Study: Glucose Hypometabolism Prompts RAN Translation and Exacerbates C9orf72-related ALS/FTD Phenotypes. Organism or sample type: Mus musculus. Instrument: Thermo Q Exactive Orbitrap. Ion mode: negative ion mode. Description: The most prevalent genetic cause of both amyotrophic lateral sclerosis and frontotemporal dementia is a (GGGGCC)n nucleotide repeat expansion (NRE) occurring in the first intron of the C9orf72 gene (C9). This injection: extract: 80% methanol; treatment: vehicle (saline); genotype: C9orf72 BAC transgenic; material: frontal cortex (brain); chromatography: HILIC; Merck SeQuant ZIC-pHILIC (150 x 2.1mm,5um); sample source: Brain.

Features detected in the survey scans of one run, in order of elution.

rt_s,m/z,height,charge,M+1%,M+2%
687,766.107,1.1e5,-,-,-
687,620.137,1.1e5,-,-,-
687,171.139,6.5e4,-,-,-
687,265.020,6.3e4,-,-,-
687,99.020,5.2e4,-,-,-
687,401.057,4.6e4,-,-,-
687,461.096,4.2e4,-,-,-
687,89.002,1.7e4,-,-,-
688,146.093,9.0e4,-,-,-
688,158.046,6.7e4,-,-,-
688,175.008,6.5e4,-,-,-
688,429.058,5.6e4,-,-,-
688,149.024,4.8e4,-,-,-
688,179.034,4.1e4,-,-,-
688,129.032,2.4e4,-,-,-
689,362.077,2.6e5,-,-,-
689,316.048,7.3e4,-,-,-
689,442.069,6.8e4,-,-,-
689,441.051,6.1e4,-,-,-
689,132.239,5.9e4,-,-,-
689,289.025,5.6e4,-,-,-
689,257.078,2.7e4,-,-,-
689,406.950,1.8e4,-,-,-
690,302.099,2.3e5,1,19,-
690,116.007,1.5e5,-,-,-
690,265.067,1.4e5,-,-,-
690,140.035,1.0e5,-,-,-
690,442.972,8.9e4,-,-,-
690,306.047,7.5e4,-,-,-
690,153.019,7.1e4,-,-,-
690,241.011,7.0e4,-,-,-
690,304.061,5.2e4,-,-,-
691,154.012,1.9e5,-,-,-
691,238.981,1.4e5,-,-,-
691,125.900,1.1e5,-,-,-
691,295.003,1.0e5,-,-,-
691,303.023,1.0e5,-,-,-
691,131.823,1.0e5,-,-,-
691,372.980,9.6e4,-,-,-
691,267.072,8.7e4,-,-,-
691,192.033,8.0e4,-,-,-
691,229.998,6.0e4,-,-,-
691,128.030,5.2e4,-,-,-
691,214.021,4.5e4,-,-,-
691,175.052,4.5e4,-,-,-
691,117.008,4.4e4,-,-,-
691,767.111,2.5e4,-,-,-
691,551.123,2.4e4,-,-,-
693,71.014,1.9e5,-,-,-
693,346.984,1.9e5,-,-,-
693,390.070,1.5e5,-,-,-
693,386.096,1.4e5,-,-,-
693,320.079,1.0e5,-,-,-
693,285.979,8.3e4,-,-,-
693,440.051,8.1e4,-,-,-
693,229.083,8.1e4,-,-,-
693,421.023,8.0e4,-,-,-
693,310.963,7.2e4,-,-,-
693,210.033,6.4e4,-,-,-
693,377.997,5.0e4,-,-,-
693,309.031,2.5e4,-,-,-
693,72.009,2.2e4,-,-,-
694,104.035,1.8e5,-,-,-
694,132.022,1.6e5,-,-,-
694,394.098,8.6e4,-,-,-
694,378.072,8.4e4,-,-,-
694,342.911,8.2e4,-,-,-
694,322.000,8.0e4,-,-,-
694,133.014,6.7e4,-,-,-
694,445.082,6.0e4,-,-,-
694,102.028,5.8e4,-,-,-
694,173.056,5.8e4,-,-,-
694,372.060,5.7e4,-,-,-
694,222.062,5.6e4,-,-,-
694,275.088,5.2e4,-,-,-
694,119.025,4.8e4,-,-,-
694,380.072,4.8e4,-,-,-
694,247.970,4.1e4,-,-,-
694,174.013,3.1e4,-,-,-
695,418.069,2.0e5,1,9,-
695,142.051,1.6e5,-,-,-
695,125.024,1.2e5,-,-,-
695,190.951,1.2e5,-,-,-
695,132.019,1.0e5,-,-,-
695,132.015,9.8e4,-,-,-
695,269.088,8.8e4,-,-,-
695,314.994,8.7e4,-,-,-
695,333.004,8.4e4,-,-,-
695,377.011,7.9e4,-,-,-
695,159.030,7.1e4,-,-,-
695,267.939,6.6e4,-,-,-
695,251.052,6.5e4,-,-,-
695,341.051,6.4e4,-,-,-
695,192.988,6.3e4,-,-,-
695,147.946,5.9e4,-,-,-
695,268.936,5.8e4,-,-,-
695,300.996,5.6e4,-,-,-
695,261.059,5.5e4,-,-,-
695,137.003,5.2e4,-,-,-
695,118.023,4.8e4,-,-,-
